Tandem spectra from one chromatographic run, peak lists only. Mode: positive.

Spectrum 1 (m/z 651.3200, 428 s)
strong (>30%): 219.1748 595.2599
medium (5-30%): 651.3220 163.1123 539.1974
weak (<5%): 377.0926 433.1551

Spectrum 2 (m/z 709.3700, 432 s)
strong (>30%): 691.4440 692.4798 649.4238 651.5015 673.3583 481.0500
medium (5-30%): 665.5804 653.3179 623.8624 650.6749 677.3312 690.8060 666.3737 409.1940 664.6847 648.4471 624.9819 579.1931 700.7806 652.3592 633.3838 672.2161 647.5414 559.3823 577.5886 463.4611 389.2767 595.2996 621.3843 184.0339 637.4228 620.3902 687.6002 619.4895 597.4379 683.9384

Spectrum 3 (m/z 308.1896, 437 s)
strong (>30%): 267.1483 290.2487 176.0706
medium (5-30%): 218.2239 171.1698 285.1255 129.0795 272.2542
weak (<5%): 291.1990 102.0570 209.2228 144.1505 267.9857 194.2342 248.2169 273.2368 204.2149 280.2721 208.2077 152.1485 159.1200 153.9398 189.2263

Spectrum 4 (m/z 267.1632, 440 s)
strong (>30%): 249.1163 169.1112
medium (5-30%): 231.1998 209.0710 197.2016 225.0581 183.1618 221.2361 211.1591 235.2298 207.0793 137.1543 239.2821 179.0820 155.1386 203.2137 189.2117 224.2796 223.0620 171.1281 97.0923 157.1469 121.1175
weak (<5%): 191.1342 151.0302 249.9681 167.1398 233.7643 195.2077 176.2051 168.1753 237.2479 165.1985 95.1309 175.1732

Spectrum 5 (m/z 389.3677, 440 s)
strong (>30%): 389.3684 133.1276 162.1430 179.1696
medium (5-30%): 372.3416 325.3157
weak (<5%): 298.3048 371.3587 343.3261 132.1213 161.1367 178.1631 116.1010 161.1592

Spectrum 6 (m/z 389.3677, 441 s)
strong (>30%): 343.3351 133.1248 371.3267 372.3279
medium (5-30%): 325.3376 179.1488 162.1437 298.3123 88.1081
weak (<5%): 342.3793 370.3693 333.0619

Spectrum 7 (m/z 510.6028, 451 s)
strong (>30%): 192.0962 210.1291 163.1172 191.0901 193.1022 164.1234
medium (5-30%): 162.1110 133.0844
weak (<5%): 134.0907 209.1230 150.0856 211.1335 192.1186 191.1123 136.1062 190.0839 510.6031 149.0793 173.0790 194.1061 492.5969

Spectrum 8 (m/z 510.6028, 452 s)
strong (>30%): 210.1054 492.5978 192.1082
medium (5-30%): 191.0957 193.0822 163.1301 493.4370 211.0861
weak (<5%): 490.7628 164.1402 162.1349 462.6984 150.0921 134.0697 133.0875 149.0725 190.0592

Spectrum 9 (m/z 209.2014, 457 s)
strong (>30%): 191.1032 149.0584 182.1915 167.2056
medium (5-30%): 139.0803 192.1127 166.1927 151.1601 135.1355 163.1816 177.1754
weak (<5%): 165.1507 173.1412 123.0838 124.1506 113.1405 125.1400 107.1183

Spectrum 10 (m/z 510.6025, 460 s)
strong (>30%): 192.0962 210.1291 163.1172 191.0901 193.1022 164.1234
medium (5-30%): 162.1110 133.0844
weak (<5%): 134.0906 255.2326 209.1227 150.0856 211.1334 192.1180 510.6021 191.1122 136.1063 190.0838 492.5957 149.0793

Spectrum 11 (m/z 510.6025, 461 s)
strong (>30%): 210.1009 192.0865
medium (5-30%): 191.1000 193.0883 493.4062 163.0963 211.1040
weak (<5%): 162.1138 164.2136 490.6667 150.0555 133.0833 465.5517 425.2456 149.0854 134.1649 450.2328 190.1547

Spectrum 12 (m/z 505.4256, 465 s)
strong (>30%): 447.3198 487.3714 488.2888
medium (5-30%): 206.1544 476.4982 459.4952 496.8898 446.3268 461.5344 469.3661 189.0786 475.4578 445.4122 462.8583 188.0726
weak (<5%): 417.1979 470.3562 473.3268 494.5149 357.3137 159.1220 349.1629 181.0123 277.0905 371.3184 211.0768 474.3224 160.1779 429.2255 299.1122 415.2652 282.2210 433.3750 345.1998 495.2872 411.2948

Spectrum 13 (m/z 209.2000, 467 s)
strong (>30%): 191.0823 149.0304 182.2177
medium (5-30%): 167.1250 192.1576 139.1449 151.1151 153.1511 163.2030 135.1726 181.2106 113.1287
weak (<5%): 177.1965 121.1502 123.1161 124.0863 111.1034 165.1447 110.1345

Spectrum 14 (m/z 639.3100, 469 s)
strong (>30%): 583.2496 527.1866
medium (5-30%): 582.2472 526.1843 639.3126 394.0901 395.0919
weak (<5%): 393.0867 337.0245 471.1235 338.0273 525.1792 339.0293 470.1204 581.2419

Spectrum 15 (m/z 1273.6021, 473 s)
strong (>30%): 637.3058 581.2432
medium (5-30%): 525.1722
weak (<5%): 637.9379 469.1091

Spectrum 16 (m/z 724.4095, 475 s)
strong (>30%): 638.3943 706.5096 664.5487 705.4247 439.4557
medium (5-30%): 690.4704 649.4818 637.4046 622.6709 615.5696 242.0132 453.3902 707.5823 716.8354 605.2505 666.9366 518.2496 355.3202 580.2509 449.4791 618.3413 694.7131 635.5718 199.1800 675.0851 609.3284 688.6649 653.5553 647.3969 166.1957 307.1665 493.5209 539.3894 692.5849
weak (<5%): 696.3760 480.5281

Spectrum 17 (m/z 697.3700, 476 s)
strong (>30%): 659.2894
medium (5-30%): 581.2402 660.2871 525.9847 462.1089 504.2258 577.2074 398.7841 672.8403 167.8328 249.7488 368.1724 220.1082 105.9427

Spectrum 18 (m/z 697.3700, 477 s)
strong (>30%): 637.3549 659.3213
medium (5-30%): 688.5948 638.3726 660.3250
weak (<5%): 625.9910 573.4850 641.3020 679.4598 669.2238 689.3685 651.6497 639.4554

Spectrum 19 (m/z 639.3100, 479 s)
strong (>30%): 583.2496 527.1869
medium (5-30%): 582.2473 526.1840 639.3129 394.0903 395.0919 393.0865
weak (<5%): 338.0273 471.1236 337.0242 339.0288 470.1220 525.1821

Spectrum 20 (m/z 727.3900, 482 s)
strong (>30%): 669.3329 613.2697 727.3856
medium (5-30%): 670.3367 369.1833
weak (<5%): 557.2047 614.2774 525.1664 293.2405 334.0203 581.2347 328.9004 236.9741 353.0468 583.0762 165.1358

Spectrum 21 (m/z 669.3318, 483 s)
strong (>30%): 369.1837 613.2709 557.2077 313.1210
medium (5-30%): 669.3341 181.0266 283.1101 614.2755 370.1868 245.0945 558.2111
weak (<5%): 501.1456 189.0316 227.0476 383.1995 339.1729 314.1244 353.1887 257.0581 327.1366 241.0633 297.1260 295.1104 175.0160 239.0476 231.0789 147.1173

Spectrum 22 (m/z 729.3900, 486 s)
strong (>30%): 670.3361 614.2745 671.3406 615.2771
medium (5-30%): 369.1838 613.2692 370.1862 669.3281 558.2120 393.6691 525.1586 365.0069 719.2939 626.1286 557.1873
weak (<5%): 580.0060 577.5438 391.1329 102.9908 105.8991 117.0319 130.9371 684.1525 198.9620 605.7881 512.8070 383.9190 423.1541 548.6381 154.1126

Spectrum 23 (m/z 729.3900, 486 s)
strong (>30%): 670.3329
medium (5-30%): 671.3214 669.3534

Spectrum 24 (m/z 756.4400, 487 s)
strong (>30%): 669.3331 613.2701
medium (5-30%): 133.0860 756.4348 369.1828 557.2081 177.1122
weak (<5%): 291.0117 469.0848 171.1972 124.0811 117.0914 682.4623 431.8832 258.3254 221.9707

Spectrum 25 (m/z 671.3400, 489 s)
strong (>30%): 614.2735 370.1865 615.2760 369.1833 558.2109 671.3389 559.2133 371.1891
medium (5-30%): 314.1237 181.0263 313.1206 557.2074 613.2695 283.1098 284.1132 245.0942 315.1261 182.0296
weak (<5%): 246.0975 189.0314 502.1494 384.2018 340.1751 227.0474 503.1508 285.1147 354.1920 183.0307 339.1724 228.0506 383.1999 353.1903 257.0579 241.0634 501.1456 175.0154

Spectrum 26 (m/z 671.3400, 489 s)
strong (>30%): 614.3560 615.1948
medium (5-30%): 613.6093 370.1954 558.2288
weak (<5%): 369.1807 559.2067 557.2368 371.2052

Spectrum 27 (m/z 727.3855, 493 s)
strong (>30%): 669.3323 613.2692 369.1832
medium (5-30%): 557.2073 256.9996 255.3145 437.6681 179.0321 585.2211 192.8940

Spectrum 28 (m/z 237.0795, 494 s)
strong (>30%): 219.1855 237.0758
medium (5-30%): 179.1524 104.1223 123.1089 177.1878 135.1573 149.1384
weak (<5%): 209.2596 163.1665 105.0768 111.0885 201.2000 165.1900 121.1259 151.1446 138.1389 101.1197 195.1046 205.1245 181.2098 171.1865

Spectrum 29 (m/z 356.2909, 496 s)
strong (>30%): 356.2889
medium (5-30%): 146.0346
weak (<5%): 104.1008 128.1243 146.9769 228.1725 339.2212

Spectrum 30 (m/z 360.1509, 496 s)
strong (>30%): 343.0605 311.1735
medium (5-30%): 150.0882 133.0363 325.2610 328.2208 116.0779 312.1620 288.9298 302.1610 300.1108 109.0458 341.3734
weak (<5%): 301.1526 193.0868 286.1341 318.3679 305.0813 284.9407 343.7357 259.0481 324.3380 313.2187 303.1648 88.0966 316.2948 263.0199 123.0775 283.2901 205.9208 155.0919 199.1565 215.0624 321.7661 267.1276 279.1003

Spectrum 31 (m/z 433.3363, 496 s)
strong (>30%): 205.1055 206.1116 163.1170 223.1384
medium (5-30%): 373.3160 162.1109 191.1121 372.3098 204.0995
weak (<5%): 133.1085 164.1009 192.0962 134.0905 136.1062 163.0952 190.1057 415.3293 133.0844 414.3205 174.0854 173.0792 135.0999 191.0900 95.0855

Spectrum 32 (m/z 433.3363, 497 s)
strong (>30%): 223.1875 401.3453
medium (5-30%): 400.4364 415.3937 373.3459 205.1677 206.1656 414.4193 372.3943
weak (<5%): 204.1677

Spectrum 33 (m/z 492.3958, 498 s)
strong (>30%): 433.2728 465.1516 252.0131 192.9735 124.9872 399.8067 412.1418 212.1210 91.0370 251.9282 473.7267 99.1196 455.7263 359.7475

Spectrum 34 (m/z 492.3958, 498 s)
strong (>30%): 475.3566 434.3874 474.3354 447.3070 483.9294 433.3927 457.2664 407.2777
medium (5-30%): 432.2412 455.4161 435.4216 365.1224 155.1560 462.4278 405.3150 439.3238 169.1570 451.3709 417.8378 445.6661 416.7798 476.3323 448.1205 403.1396 463.6830 421.3299 343.4125 378.0254 429.4621 431.3311 364.2752 122.0284 362.2621 436.3141 477.1618 223.0101

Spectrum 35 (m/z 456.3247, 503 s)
strong (>30%): 456.3237
weak (<5%): 439.3228 438.3261 371.1988 437.5077

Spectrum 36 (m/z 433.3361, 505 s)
strong (>30%): 223.0896 401.3207 415.4614
medium (5-30%): 400.3405 373.3377 205.1189 206.0971 414.3784 133.1104
weak (<5%): 166.0918 372.3221 167.0769 163.1116 416.3404 120.1326

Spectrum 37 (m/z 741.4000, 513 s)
strong (>30%): 683.3893
medium (5-30%): 522.4630 521.3538
weak (<5%): 219.2486 723.6096 722.9247 220.2389 681.4606 523.4286 303.2790 684.2922 724.6041 697.2272

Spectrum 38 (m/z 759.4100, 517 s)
strong (>30%): 401.2095 701.3589
medium (5-30%): 283.2638 245.0945 241.0622 284.2671
weak (<5%): 371.1985 184.0733 459.2130 434.8567 586.4467 460.3722 344.2228 275.8482 579.0850 228.0300 189.0357 632.8495 461.3824 364.2208 255.1553 132.9388

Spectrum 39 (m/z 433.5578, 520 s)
strong (>30%): 133.0833
weak (<5%): 114.0664 91.0612 133.1053 90.0549 133.1123

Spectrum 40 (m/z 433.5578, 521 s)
strong (>30%): 133.0659
medium (5-30%): 114.0744
weak (<5%): 223.1664 91.1106 401.3739 90.0737 134.1709 115.1317 416.3653

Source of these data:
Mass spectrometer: LTQ Velos ETD
Sample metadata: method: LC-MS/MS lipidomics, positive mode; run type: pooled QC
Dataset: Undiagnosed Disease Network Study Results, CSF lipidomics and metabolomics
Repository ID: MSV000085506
